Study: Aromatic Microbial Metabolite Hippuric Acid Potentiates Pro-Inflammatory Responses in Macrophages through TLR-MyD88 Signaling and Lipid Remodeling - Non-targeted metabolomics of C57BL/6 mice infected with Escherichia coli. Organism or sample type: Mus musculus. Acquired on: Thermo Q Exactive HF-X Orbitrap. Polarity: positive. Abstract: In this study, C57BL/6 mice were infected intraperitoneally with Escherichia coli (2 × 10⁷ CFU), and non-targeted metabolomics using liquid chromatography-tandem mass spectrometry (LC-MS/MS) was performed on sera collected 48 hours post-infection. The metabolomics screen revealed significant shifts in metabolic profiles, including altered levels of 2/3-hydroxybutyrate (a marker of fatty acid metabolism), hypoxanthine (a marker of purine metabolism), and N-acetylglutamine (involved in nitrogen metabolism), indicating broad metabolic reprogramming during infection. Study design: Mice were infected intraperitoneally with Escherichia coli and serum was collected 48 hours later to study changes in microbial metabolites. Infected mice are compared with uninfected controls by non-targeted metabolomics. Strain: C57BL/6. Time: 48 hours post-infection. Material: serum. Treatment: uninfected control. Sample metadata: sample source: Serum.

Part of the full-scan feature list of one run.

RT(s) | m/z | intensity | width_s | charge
1241 | 172.1337 | 2.4e6 | 15 | -
1242 | 149.0239 | 7.1e6 | 5 | -
1248 | 114.0918 | 4.9e6 | 8 | -
1249 | 104.0710 | 4.9e6 | 3 | -
1251 | 151.0970 | 6.2e6 | 10 | -
1251 | 168.1236 | 3.9e6 | 24 | -
1251 | 88.0760 | 3.5e6 | 17 | -
1252 | 104.0710 | 5.3e6 | 7 | -
1252 | 152.1286 | 3.0e6 | 21 | -
1254 | 171.1133 | 2.6e6 | 6 | -
1255 | 239.1397 | 6.7e6 | 34 | -
1256 | 194.0852 | 1.8e6 | 15 | -
1258 | 151.0970 | 5.8e6 | 5 | -
1258 | 114.0918 | 4.8e6 | 12 | -
1258 | 171.1133 | 2.8e6 | 10 | -
1262 | 152.1286 | 3.0e6 | 10 | -
1263 | 114.0918 | 5.0e6 | 12 | -
1264 | 194.0852 | 1.7e6 | 5 | -
1265 | 104.0710 | 5.3e6 | 8 | -
1265 | 168.1236 | 3.9e6 | 9 | -
1268 | 141.1139 | 1.5e6 | 24 | -
1273 | 151.0970 | 6.5e6 | 23 | -
1273 | 168.1236 | 4.4e6 | 10 | -
1273 | 279.1597 | 2.3e6 | 28 | -
1274 | 104.0709 | 5.4e6 | 5 | -
1274 | 114.0917 | 4.8e6 | 5 | -
1276 | 171.1133 | 2.9e6 | 12 | -
1278 | 114.0917 | 4.8e6 | 5 | -
1283 | 172.1337 | 2.2e6 | 24 | -
1283 | 194.0852 | 1.7e6 | 20 | -
1284 | 114.0917 | 5.0e6 | 13 | -
1284 | 152.1286 | 3.3e6 | 38 | -
1284 | 217.1077 | 2.2e6 | 123 | -
1287 | 168.1235 | 4.3e6 | 13 | -
1288 | 141.1139 | 2.5e6 | 21 | -
1289 | 171.1133 | 3.5e6 | 16 | -
1294 | 104.0709 | 6.0e6 | 22 | -
1294 | 195.1233 | 5.1e6 | 109 | -
1294 | 194.0852 | 1.9e6 | 5 | -
1295 | 168.1236 | 4.7e6 | 7 | -
1296 | 88.0760 | 5.2e6 | 36 | -
1299 | 151.0969 | 6.8e6 | 27 | -
1299 | 171.1133 | 3.7e6 | 8 | -
1299 | 279.1596 | 2.3e6 | 5 | -
1300 | 141.1139 | 3.2e6 | 12 | -
1300 | 130.1595 | 2.3e6 | 32 | -
1302 | 168.1235 | 4.7e6 | 15 | -
1304 | 172.1337 | 2.1e6 | 85 | -
1306 | 149.0238 | 7.1e6 | 6 | -
1308 | 195.1233 | 5.2e6 | 13 | -
1308 | 141.1139 | 3.6e6 | 10 | -
1310 | 104.0710 | 6.5e6 | 5 | -
1310 | 114.0917 | 4.9e6 | 12 | -
1310 | 130.1595 | 2.6e6 | 10 | -
1314 | 114.0917 | 4.9e6 | 8 | -
1314 | 152.1286 | 3.3e6 | 16 | -
1318 | 171.1133 | 4.2e6 | 18 | -
1319 | 149.0238 | 7.0e6 | 16 | -
1319 | 168.1236 | 4.8e6 | 9 | -
1319 | 141.1139 | 3.6e6 | 9 | -
1322 | 104.0710 | 6.5e6 | 7 | -
1322 | 114.0918 | 4.8e6 | 6 | -
1324 | 194.0852 | 2.4e6 | 30 | -
1325 | 151.0970 | 6.5e6 | 9 | -
1325 | 141.1139 | 4.0e6 | 9 | -
1326 | 149.0239 | 7.0e6 | 9 | -
1326 | 171.1133 | 4.1e6 | 10 | -
1328 | 194.0852 | 2.6e6 | 6 | -
1329 | 168.1236 | 4.7e6 | 9 | -
1333 | 114.0917 | 4.9e6 | 17 | -
1336 | 130.1595 | 3.3e6 | 25 | -
1337 | 195.1233 | 5.1e6 | 33 | -
1339 | 194.0851 | 2.5e6 | 5 | -
1343 | 152.1286 | 3.3e6 | 37 | -
1343 | 194.0851 | 2.8e6 | 7 | -
1344 | 149.0238 | 7.0e6 | 5 | -
1348 | 88.0760 | 5.4e6 | 107 | -
1349 | 104.1073 | 2.0e6 | 77 | -
1352 | 149.0238 | 7.1e6 | 8 | -
1352 | 114.0917 | 5.1e6 | 13 | -
1353 | 217.1077 | 2.1e6 | 42 | -
1354 | 151.0969 | 7.0e6 | 25 | -
1354 | 168.1235 | 4.9e6 | 12 | -
1355 | 195.1233 | 5.1e6 | 12 | -
1355 | 171.1133 | 4.8e6 | 27 | -
1355 | 141.1139 | 4.3e6 | 18 | -
1355 | 130.1594 | 3.8e6 | 20 | -
1359 | 151.0970 | 6.9e6 | 13 | -
1359 | 168.1236 | 5.0e6 | 9 | -
1359 | 194.0852 | 3.0e6 | 17 | -
1362 | 114.0917 | 5.5e6 | 9 | -
1362 | 171.1133 | 4.9e6 | 12 | -
1362 | 152.1286 | 3.5e6 | 12 | -
1363 | 279.1597 | 2.4e6 | 67 | -
1368 | 194.0852 | 3.3e6 | 5 | -
1371 | 141.1139 | 4.3e6 | 9 | -
1373 | 149.0238 | 7.1e6 | 9 | -
1375 | 61.0400 | 1.7e6 | 240 | -
1376 | 151.0969 | 7.1e6 | 14 | -
1376 | 194.0852 | 3.2e6 | 10 | -
1376 | 279.1597 | 2.3e6 | 54 | -
1377 | 114.0917 | 4.9e6 | 24 | -
1378 | 141.1139 | 4.3e6 | 7 | -
1379 | 168.1235 | 4.9e6 | 16 | -
1379 | 73.0650 | 1.1e6 | 269 | -
1382 | 152.1286 | 3.4e6 | 32 | -
1383 | 149.0238 | 7.1e6 | 12 | -
1383 | 194.0852 | 3.5e6 | 6 | -
1396 | 141.1139 | 4.4e6 | 12 | -
1397 | 194.0852 | 3.7e6 | 13 | -
1401 | 171.1133 | 5.7e6 | 21 | -
1401 | 194.0852 | 3.6e6 | 8 | -
1402 | 114.0917 | 5.1e6 | 15 | -
1404 | 130.1595 | 4.6e6 | 18 | -
1405 | 168.1235 | 5.1e6 | 10 | -
1406 | 195.1233 | 5.6e6 | 59 | -
1406 | 141.1139 | 4.5e6 | 14 | -
1407 | 171.1133 | 5.8e6 | 6 | -
1407 | 172.1337 | 2.0e6 | 28 | -
1408 | 149.0238 | 7.1e6 | 7 | -
1414 | 104.1073 | 2.5e6 | 24 | -
1415 | 141.1139 | 4.4e6 | 5 | -
1415 | 190.1079 | 2.1e6 | 95 | -
1415 | 61.0400 | 2.1e6 | 17 | -
1419 | 195.1233 | 5.6e6 | 15 | -
1420 | 141.1139 | 4.7e6 | 14 | -
1420 | 194.0852 | 3.9e6 | 21 | -
1422 | 118.0866 | 2.2e6 | 78 | -
1427 | 171.1133 | 6.0e6 | 25 | -
1428 | 168.1235 | 5.2e6 | 18 | -
1429 | 130.1595 | 5.1e6 | 14 | -
1429 | 279.1597 | 2.4e6 | 8 | -
1434 | 130.1595 | 5.2e6 | 5 | -
1435 | 194.0852 | 4.1e6 | 10 | -
1439 | 172.1337 | 2.0e6 | 46 | -
1439 | 149.1177 | 1.4e6 | 241 | -
1440 | 114.0918 | 5.0e6 | 14 | -
1442 | 171.1133 | 6.3e6 | 7 | -
1444 | 141.1139 | 5.0e6 | 15 | -
1449 | 194.0852 | 4.5e6 | 20 | -
1450 | 130.1595 | 5.8e6 | 16 | -
1450 | 168.1236 | 5.3e6 | 32 | -
1450 | 114.0918 | 5.0e6 | 6 | -
1453 | 141.1139 | 4.8e6 | 15 | -
1457 | 171.1133 | 6.3e6 | 15 | -
1458 | 130.1595 | 5.9e6 | 5 | -
1458 | 88.0760 | 3.4e6 | 55 | -
1459 | 152.1286 | 2.7e6 | 17 | -
1459 | 61.0400 | 2.1e6 | 44 | -
1461 | 118.0866 | 2.8e6 | 32 | -
1461 | 217.1077 | 2.3e6 | 83 | -
1462 | 114.0917 | 5.2e6 | 8 | -
1462 | 141.1139 | 4.8e6 | 9 | -
1462 | 190.1079 | 2.7e6 | 53 | -
1462 | 172.1337 | 2.0e6 | 43 | -
1463 | 130.1595 | 6.1e6 | 5 | -
1463 | 195.1233 | 5.8e6 | 51 | -
1465 | 104.1073 | 3.0e6 | 67 | -
1468 | 118.0866 | 2.9e6 | 7 | -
1473 | 152.1285 | 2.4e6 | 6 | -
1474 | 130.1596 | 5.9e6 | 5 | -
1474 | 168.1235 | 5.1e6 | 6 | -
1480 | 168.1235 | 5.3e6 | 6 | -
1480 | 149.1177 | 1.5e6 | 63 | -
1481 | 152.1286 | 2.8e6 | 38 | -
1482 | 194.0851 | 5.0e6 | 20 | -
1485 | 171.1133 | 6.9e6 | 40 | -
1485 | 194.0851 | 4.8e6 | 7 | -
1486 | 195.1233 | 5.9e6 | 24 | -
1486 | 190.1079 | 2.9e6 | 20 | -
1488 | 168.1235 | 5.2e6 | 8 | -
1490 | 130.1594 | 6.9e6 | 14 | -
1491 | 61.0400 | 2.1e6 | 10 | -
1495 | 141.1139 | 4.9e6 | 31 | -
1496 | 118.0866 | 3.0e6 | 28 | -
1497 | 104.1073 | 3.1e6 | 10 | -
1498 | 168.1235 | 5.3e6 | 11 | -
1498 | 114.0918 | 5.1e6 | 17 | -
1499 | 59.0608 | 1.1e6 | 56 | -
1499 | 73.0650 | 1.1e6 | 61 | -
1503 | 152.1286 | 2.4e6 | 5 | -
1503 | 61.0400 | 2.2e6 | 15 | -
1506 | 130.1594 | 6.8e6 | 6 | -
1509 | 171.1134 | 7.1e6 | 16 | -
1509 | 194.0852 | 5.3e6 | 22 | -
1509 | 172.1337 | 1.9e6 | 11 | -
1511 | 152.1286 | 2.5e6 | 7 | -
1512 | 130.1595 | 6.4e6 | 5 | -
1512 | 279.1597 | 2.6e6 | 116 | -
1516 | 86.0603 | 7.6e5 | 290 | -
1517 | 168.1236 | 5.4e6 | 30 | -
1517 | 149.1177 | 1.3e6 | 7 | -
1519 | 194.0852 | 6.4e6 | 29 | -
1519 | 141.1139 | 5.2e6 | 11 | -
1519 | 118.0866 | 3.6e6 | 20 | -
1519 | 190.1080 | 3.5e6 | 46 | -
1521 | 83.0607 | 1.3e6 | 380 | -
1522 | 152.1286 | 2.5e6 | 17 | -
1523 | 61.0400 | 2.3e6 | 15 | -
1526 | 104.1073 | 2.7e6 | 22 | -
1531 | 141.1139 | 5.1e6 | 8 | -
1534 | 171.1133 | 7.0e6 | 6 | -
1534 | 114.0918 | 5.4e6 | 33 | -
1535 | 61.0400 | 2.2e6 | 8 | -
1535 | 149.1177 | 1.4e6 | 32 | -
1539 | 171.1133 | 7.0e6 | 8 | -
1540 | 152.1286 | 2.5e6 | 8 | -
1542 | 61.0400 | 2.2e6 | 7 | -
1544 | 114.0918 | 5.3e6 | 15 | -
1544 | 118.0866 | 3.4e6 | 13 | -
1545 | 130.1595 | 6.1e6 | 14 | -
1545 | 168.1236 | 5.3e6 | 15 | -
1545 | 141.1139 | 5.2e6 | 10 | -
1545 | 152.1286 | 2.5e6 | 8 | -
1545 | 61.0400 | 2.1e6 | 5 | -
1554 | 168.1236 | 5.2e6 | 8 | -
1554 | 141.1139 | 4.9e6 | 9 | -
1554 | 152.1286 | 2.3e6 | 8 | -
1554 | 172.1337 | 2.0e6 | 41 | -
